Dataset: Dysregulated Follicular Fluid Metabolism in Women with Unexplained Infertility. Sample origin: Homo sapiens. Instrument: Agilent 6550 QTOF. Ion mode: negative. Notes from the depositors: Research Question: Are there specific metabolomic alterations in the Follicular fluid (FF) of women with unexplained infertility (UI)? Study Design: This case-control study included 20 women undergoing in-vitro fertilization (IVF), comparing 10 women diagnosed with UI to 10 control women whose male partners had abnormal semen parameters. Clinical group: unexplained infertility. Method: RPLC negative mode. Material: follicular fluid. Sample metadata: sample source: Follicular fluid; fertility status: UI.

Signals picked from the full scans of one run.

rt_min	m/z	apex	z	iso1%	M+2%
13.34	773.009	2.9e3	-	-	-
13.34	232.998	2.7e3	-	-	-
13.43	290.991	4.4e3	-	-	-
13.43	208.981	2.6e3	-	-	-
13.60	267.003	5.2e3	-	-	-
13.60	528.296	2.4e3	-	-	-
13.60	767.534	2.4e3	-	-	-
13.60	233.861	2.2e3	-	-	-
13.69	394.995	4.5e3	-	-	-
13.78	184.874	2.9e3	-	-	-
13.78	925.014	2.1e3	-	-	-
13.87	320.991	4.5e3	-	-	-
13.87	206.985	3.8e3	-	-	-
13.87	291.000	3.7e3	-	-	-
13.87	931.013	2.0e3	-	-	-
13.87	271.829	2.0e3	-	-	-
13.95	278.989	4.5e3	-	-	-
13.95	141.865	2.5e3	-	-	-
14.12	244.980	4.6e3	-	-	-
14.12	182.985	3.2e3	-	-	-
14.12	188.995	2.7e3	-	-	-
14.12	743.531	2.6e3	-	-	-
14.21	273.010	3.0e3	-	-	-
14.21	904.513	2.7e3	-	-	-
14.21	207.832	2.2e3	-	-	-
14.30	290.990	4.9e3	-	-	-
14.30	766.528	4.3e3	-	-	-
14.30	222.994	4.2e3	-	-	-
14.30	869.550	2.0e3	-	-	-
14.38	673.004	3.4e3	-	-	-
14.38	744.541	2.5e3	-	-	-
14.38	921.014	2.3e3	-	-	-
14.38	223.016	2.3e3	-	-	-
14.46	241.004	3.3e3	-	-	-
14.46	174.995	2.3e3	-	-	-
14.46	616.280	2.3e3	-	-	-
14.54	852.562	4.5e3	1	51	-
14.54	233.859	2.7e3	-	-	-
14.54	933.016	2.4e3	-	-	-
14.54	925.013	2.4e3	-	-	-
14.54	154.923	2.4e3	-	-	-
14.63	852.484	5.7e3	1	48	-
14.63	768.531	3.5e3	-	-	-
14.63	269.833	2.8e3	-	-	-
14.63	859.007	2.5e3	-	-	-
14.63	878.575	2.3e3	-	-	-
14.63	939.013	2.2e3	-	-	-
14.63	961.015	2.1e3	-	-	-
14.71	876.484	4.6e3	1	48	-
14.71	880.512	3.7e3	-	-	-
14.71	879.509	3.0e3	-	-	-
14.71	250.989	2.9e3	-	-	-
14.71	203.795	2.7e3	-	-	-
14.71	935.013	2.1e3	-	-	-
14.81	850.481	6.2e3	-	-	-
14.81	856.588	5.6e3	-	-	-
14.81	742.528	5.2e3	-	-	-
14.81	874.477	3.4e3	-	-	-
14.88	272.993	4.6e3	-	-	-
14.88	868.548	3.9e3	-	-	-
14.88	919.010	2.2e3	-	-	-
14.98	855.574	4.7e3	-	-	-
14.98	910.439	2.8e3	-	-	-
14.98	770.551	2.8e3	-	-	-
14.98	806.559	2.7e3	-	-	-
14.98	911.008	2.1e3	-	-	-
15.06	290.982	4.9e3	-	-	-
15.06	515.000	4.5e3	-	-	-
15.06	843.533	4.5e3	-	-	-
15.06	870.555	3.4e3	-	-	-
15.06	965.014	2.4e3	-	-	-
15.15	244.988	4.6e3	-	-	-
15.15	279.000	3.8e3	-	-	-
15.15	208.998	3.1e3	-	-	-
15.15	207.001	3.0e3	-	-	-
15.15	857.511	2.1e3	-	-	-
15.22	314.988	5.3e3	-	-	-
15.22	222.994	3.8e3	-	-	-
15.22	902.502	3.2e3	-	-	-
15.22	271.830	2.5e3	-	-	-
15.32	348.991	5.3e3	-	-	-
15.32	272.989	4.2e3	-	-	-
15.32	851.484	3.4e3	-	-	-
15.32	749.007	3.1e3	-	-	-
15.32	196.998	3.0e3	-	-	-
15.32	929.011	2.3e3	-	-	-
15.40	878.504	6.0e3	-	-	-
15.40	230.999	4.0e3	-	-	-
15.40	797.531	3.7e3	-	-	-
15.40	933.013	2.4e3	-	-	-
15.40	945.015	2.0e3	-	-	-
15.49	278.988	5.3e3	-	-	-
15.49	244.997	4.0e3	-	-	-
15.49	937.015	2.3e3	-	-	-
15.49	938.464	2.1e3	-	-	-
15.57	206.993	3.0e3	-	-	-
15.57	923.015	2.2e3	-	-	-
15.65	291.000	4.9e3	-	-	-
15.65	241.003	3.0e3	-	-	-
15.73	897.014	2.5e3	-	-	-
15.82	230.986	5.8e3	-	-	-
15.82	282.984	5.7e3	-	-	-
15.82	208.981	3.5e3	-	-	-
15.90	168.829	5.9e3	-	-	-
15.90	895.013	2.4e3	-	-	-
15.90	919.017	2.3e3	-	-	-
15.90	931.016	2.1e3	-	-	-
16.07	326.991	4.9e3	-	-	-
16.07	417.064	3.3e3	-	-	-
16.07	150.885	2.8e3	-	-	-
16.17	905.586	4.6e3	-	-	-
16.17	144.988	2.6e3	-	-	-
16.17	891.013	2.5e3	-	-	-
16.17	154.924	2.2e3	-	-	-
16.34	128.888	6.0e3	-	-	-
16.42	233.859	3.1e3	-	-	-
16.42	271.829	3.1e3	-	-	-
16.51	583.247	5.3e3	-	-	-
16.51	269.833	3.2e3	-	-	-
16.58	320.989	5.6e3	-	-	-
16.58	164.923	5.5e3	-	-	-
16.58	822.618	3.7e3	1	80	-
16.66	498.997	6.1e3	-	-	-
16.66	793.587	4.0e3	-	-	-
16.66	797.641	3.5e3	-	-	-
16.66	901.012	2.9e3	-	-	-
16.74	659.004	6.3e3	-	-	-
16.74	667.005	6.2e3	-	-	-
16.74	677.005	6.2e3	-	-	-
16.74	715.006	6.2e3	-	-	-
16.74	559.000	6.2e3	-	-	-
16.74	288.995	6.2e3	-	-	-
16.74	729.006	6.2e3	-	-	-
16.74	705.005	6.1e3	-	-	-
16.74	603.001	6.1e3	-	-	-
16.74	611.003	6.0e3	-	-	-
16.74	190.990	6.0e3	-	-	-
16.74	639.002	6.0e3	-	-	-
16.74	166.989	6.0e3	-	-	-
16.74	769.006	6.0e3	-	-	-
16.74	763.002	6.0e3	-	-	-
16.74	675.003	5.9e3	-	-	-
16.74	198.991	5.9e3	-	-	-
16.74	607.001	5.9e3	-	-	-
16.74	609.002	5.9e3	-	-	-
16.74	761.007	5.8e3	-	-	-
16.74	210.994	5.8e3	-	-	-
16.74	711.006	5.8e3	-	-	-
16.74	733.007	5.8e3	-	-	-
16.74	693.005	5.8e3	-	-	-
16.74	635.002	5.8e3	-	-	-
16.74	731.005	5.8e3	-	-	-
16.74	685.005	5.8e3	-	-	-
16.74	657.003	5.7e3	-	-	-
16.74	725.006	5.7e3	-	-	-
16.74	695.004	5.7e3	-	-	-
16.74	743.006	5.7e3	-	-	-
16.74	833.009	5.7e3	-	-	-
16.74	703.005	5.7e3	-	-	-
16.74	721.005	5.7e3	-	-	-
16.74	128.993	5.6e3	-	-	-
16.74	779.008	5.6e3	-	-	-
16.74	783.008	5.6e3	-	-	-
16.74	691.005	5.5e3	-	-	-
16.74	212.993	5.5e3	-	-	-
16.74	689.005	5.5e3	-	-	-
16.74	709.006	5.5e3	-	-	-
16.74	741.007	5.5e3	-	-	-
16.74	621.002	5.4e3	-	-	-
16.74	723.006	5.4e3	-	-	-
16.74	793.009	5.4e3	-	-	-
16.74	801.009	5.4e3	-	-	-
16.74	182.985	5.4e3	-	-	-
16.74	759.008	5.4e3	-	-	-
16.74	819.009	5.4e3	-	-	-
16.74	653.003	5.3e3	-	-	-
16.74	755.007	5.3e3	-	-	-
16.74	795.008	5.3e3	-	-	-
16.74	757.007	5.3e3	-	-	-
16.74	765.008	5.3e3	-	-	-
16.74	781.007	5.3e3	-	-	-
16.74	713.004	5.3e3	-	-	-
16.74	739.006	5.2e3	-	-	-
16.74	811.009	5.2e3	-	-	-
16.74	717.005	5.2e3	-	-	-
16.74	727.007	5.2e3	-	-	-
16.74	671.004	5.2e3	-	-	-
16.74	861.010	5.1e3	-	-	-
16.74	823.011	5.1e3	-	-	-
16.74	234.994	5.1e3	-	-	-
16.74	775.007	5.1e3	-	-	-
16.74	745.007	5.0e3	-	-	-
16.74	829.010	5.0e3	-	-	-
16.74	707.006	5.0e3	-	-	-
16.74	202.990	5.0e3	-	-	-
16.74	773.006	4.9e3	-	-	-
16.74	787.007	4.9e3	-	-	-
16.74	777.008	4.9e3	-	-	-
16.74	797.009	4.9e3	-	-	-
16.74	877.012	4.8e3	-	-	-
16.74	807.009	4.8e3	-	-	-
16.74	815.010	4.8e3	-	-	-
16.74	827.010	4.8e3	-	-	-
16.74	883.011	4.8e3	-	-	-
16.74	879.013	4.7e3	-	-	-
16.74	767.009	4.7e3	-	-	-
16.74	222.991	4.7e3	-	-	-
16.74	851.011	4.7e3	-	-	-
16.74	791.008	4.6e3	-	-	-
16.74	841.013	4.6e3	-	-	-
16.74	847.011	4.6e3	-	-	-
16.74	821.010	4.6e3	-	-	-
16.74	771.008	4.5e3	-	-	-
16.74	803.010	4.5e3	-	-	-
16.74	845.010	4.5e3	-	-	-
16.74	789.009	4.5e3	-	-	-
16.74	805.009	4.5e3	-	-	-
16.74	813.009	4.5e3	-	-	-
16.74	158.984	4.4e3	-	-	-
16.74	735.007	4.4e3	2	77	-
16.74	809.009	4.4e3	-	-	-
16.74	869.010	4.4e3	-	-	-
16.74	865.012	4.4e3	-	-	-
16.74	238.991	4.3e3	-	-	-
16.74	873.011	4.3e3	-	-	-
16.74	839.010	4.2e3	-	-	-
16.74	843.011	4.2e3	-	-	-
16.74	785.008	4.2e3	-	-	-
16.74	799.009	4.2e3	-	-	-
16.74	875.010	4.1e3	-	-	-
16.74	144.988	4.1e3	-	-	-
16.74	835.010	4.1e3	-	-	-
16.74	915.013	4.1e3	-	-	-
16.74	817.010	4.1e3	-	-	-
16.74	753.007	4.1e3	-	-	-
16.74	853.011	4.1e3	-	-	-
16.74	859.011	4.1e3	-	-	-
16.74	895.009	4.1e3	-	-	-
16.74	849.012	4.0e3	-	-	-
16.74	855.011	4.0e3	-	-	-
16.74	905.011	4.0e3	-	-	-
16.74	863.012	4.0e3	-	-	-
16.74	857.011	3.9e3	-	-	-
16.74	855.583	3.9e3	-	-	-
16.74	907.012	3.9e3	-	-	-
16.74	174.995	3.9e3	-	-	-
16.74	164.993	3.9e3	-	-	-
16.74	893.012	3.8e3	-	-	-
16.74	152.993	3.8e3	-	-	-
16.74	765.552	3.8e3	-	-	-
16.74	176.994	3.7e3	-	-	-
16.74	132.987	3.7e3	-	-	-
16.74	903.013	3.6e3	-	-	-
16.74	909.011	3.4e3	-	-	-
16.74	856.649	3.4e3	-	-	-
16.74	831.645	3.3e3	-	-	-
16.74	829.633	3.1e3	-	-	-
16.80	244.996	5.4e3	-	-	-
16.80	687.534	4.7e3	-	-	-
16.80	207.001	3.5e3	-	-	-
16.87	151.870	5.0e3	-	-	-
16.87	132.919	4.9e3	-	-	-
16.87	142.922	4.7e3	-	-	-
16.87	100.924	4.6e3	-	-	-
16.87	113.923	3.7e3	-	-	-
16.87	173.838	2.3e3	-	-	-
16.93	582.309	5.4e3	-	-	-
16.93	478.286	5.2e3	-	-	-
16.93	143.929	5.2e3	-	-	-
16.93	604.300	4.9e3	-	-	-
16.93	616.281	4.9e3	-	-	-
16.93	552.297	4.7e3	-	-	-
16.93	200.800	4.5e3	-	-	-
16.93	584.335	4.2e3	-	-	-
16.93	118.924	4.1e3	-	-	-
16.93	189.865	4.1e3	-	-	-
16.93	544.310	3.8e3	-	-	-
16.93	283.258	3.7e3	-	-	-
16.93	636.251	3.6e3	-	-	-
16.93	203.794	3.5e3	-	-	-
16.93	494.318	3.4e3	-	-	-
16.93	620.320	3.3e3	-	-	-
16.93	269.833	3.3e3	-	-	-
16.93	271.829	3.2e3	-	-	-
16.93	576.287	3.0e3	-	-	-
16.93	626.269	3.0e3	-	-	-
16.93	614.337	2.9e3	-	-	-
16.93	279.227	2.8e3	-	-	-
16.93	618.287	2.7e3	-	-	-
16.93	660.250	2.5e3	-	-	-
16.93	608.308	2.5e3	-	-	-
16.93	638.260	2.5e3	-	-	-
16.93	626.306	2.5e3	-	-	-
16.93	592.350	2.2e3	-	-	-
16.93	166.920	2.1e3	-	-	-
16.93	606.307	2.1e3	-	-	-
16.93	526.296	1.9e3	-	-	-
17.01	598.280	6.0e3	-	-	-
17.01	177.840	5.7e3	-	-	-
17.01	179.837	4.8e3	-	-	-
17.01	538.305	4.2e3	-	-	-
17.01	122.891	3.1e3	-	-	-
17.01	452.271	2.7e3	-	-	-
17.01	502.267	2.5e3	-	-	-
17.01	183.875	2.4e3	-	-	-
17.01	600.279	2.4e3	-	-	-
17.01	646.209	2.3e3	-	-	-
17.01	168.868	2.3e3	-	-	-
17.01	102.953	2.3e3	-	-	-
17.01	648.206	2.3e3	-	-	-
17.01	281.243	2.1e3	-	-	-
17.01	170.866	2.0e3	-	-	-
17.01	159.873	2.0e3	-	-	-
17.01	149.894	1.9e3	-	-	-
17.01	159.857	1.9e3	-	-	-
17.01	642.190	1.8e3	-	-	-
17.01	267.847	1.7e3	-	-	-
17.01	232.874	1.7e3	-	-	-
17.01	670.209	1.7e3	-	-	-
17.01	546.303	1.5e3	-	-	-
17.01	700.148	1.4e3	-	-	-
17.01	672.212	1.4e3	-	-	-
17.01	512.290	1.4e3	-	-	-
17.01	150.883	1.3e3	-	-	-
17.01	227.840	1.1e3	-	-	-
17.06	141.865	5.7e3	-	-	-
17.06	207.832	4.8e3	-	-	-
17.06	205.834	4.7e3	-	-	-
17.06	481.204	4.6e3	1	34	-
17.06	143.862	3.6e3	-	-	-
17.06	163.839	3.4e3	-	-	-
17.06	227.881	2.4e3	-	-	-
17.06	264.852	1.4e3	-	-	-
17.06	203.837	1.2e3	-	-	-
17.06	247.886	8.2e2	-	-	-
17.10	265.846	3.3e3	-	-	-
17.10	125.869	1.8e3	-	-	-
17.10	181.834	1.6e3	-	-	-
17.10	154.924	1.5e3	-	-	-
17.10	237.086	1.2e3	-	-	-
17.10	167.904	8.0e2	-	-	-
17.16	263.847	3.5e3	-	-	-
17.16	126.878	1.4e3	-	-	-
17.22	103.917	1.7e3	-	-	-
17.22	299.823	9.7e2	-	-	-
17.22	215.863	6.8e2	-	-	-
17.22	282.998	4.8e2	-	-	-
17.22	206.865	4.4e2	-	-	-
17.23	233.860	2.0e3	-	-	-
17.23	202.798	1.1e3	-	-	-
17.23	242.977	8.4e2	-	-	-
17.23	151.916	5.7e2	-	-	-
17.23	126.998	5.0e2	-	-	-
17.23	218.856	4.8e2	-	-	-
17.23	213.869	4.1e2	-	-	-
17.25	138.917	1.1e3	-	-	-
17.25	264.774	9.1e2	-	-	-
17.25	126.899	7.0e2	-	-	-
17.25	167.875	6.3e2	-	-	-
17.25	139.869	5.7e2	-	-	-
17.25	270.792	4.9e2	-	-	-
17.27	164.988	7.4e2	-	-	-
17.27	132.986	5.5e2	-	-	-
17.27	326.976	3.7e2	-	-	-
17.33	148.980	1.3e3	-	-	-
17.33	301.820	1.2e3	-	-	-
17.33	220.978	1.0e3	-	-	-
17.33	165.835	9.5e2	-	-	-
17.33	145.985	4.2e2	-	-	-
17.37	150.976	4.4e3	-	-	-
17.37	122.980	1.7e3	-	-	-
17.37	176.975	1.6e3	-	-	-
17.37	149.979	1.2e3	-	-	-
17.37	112.902	7.2e2	-	-	-
17.37	165.991	7.2e2	-	-	-
17.37	134.984	5.4e2	-	-	-
17.37	237.994	5.2e2	-	-	-
17.37	300.824	5.1e2	-	-	-
17.37	121.026	5.0e2	-	-	-
17.37	146.935	3.5e2	-	-	-
17.38	166.946	1.3e3	-	-	-
17.38	118.026	1.2e3	-	-	-
17.38	139.950	8.7e2	-	-	-
17.38	226.957	8.2e2	-	-	-
17.38	206.969	7.6e2	-	-	-
17.38	136.910	7.3e2	-	-	-
17.38	185.952	6.8e2	-	-	-
17.38	210.995	6.5e2	-	-	-
17.38	169.005	6.0e2	-	-	-
17.38	266.795	6.0e2	-	-	-
17.38	208.979	5.1e2	-	-	-
17.38	292.851	5.0e2	-	-	-
17.38	175.978	5.0e2	-	-	-
17.38	167.990	4.6e2	-	-	-
17.38	244.905	4.3e2	-	-	-
17.38	191.990	4.2e2	-	-	-
17.38	129.865	4.1e2	-	-	-
17.40	178.973	3.6e3	-	-	-
17.40	196.980	2.6e3	-	-	-
17.40	186.951	2.3e3	-	-	-
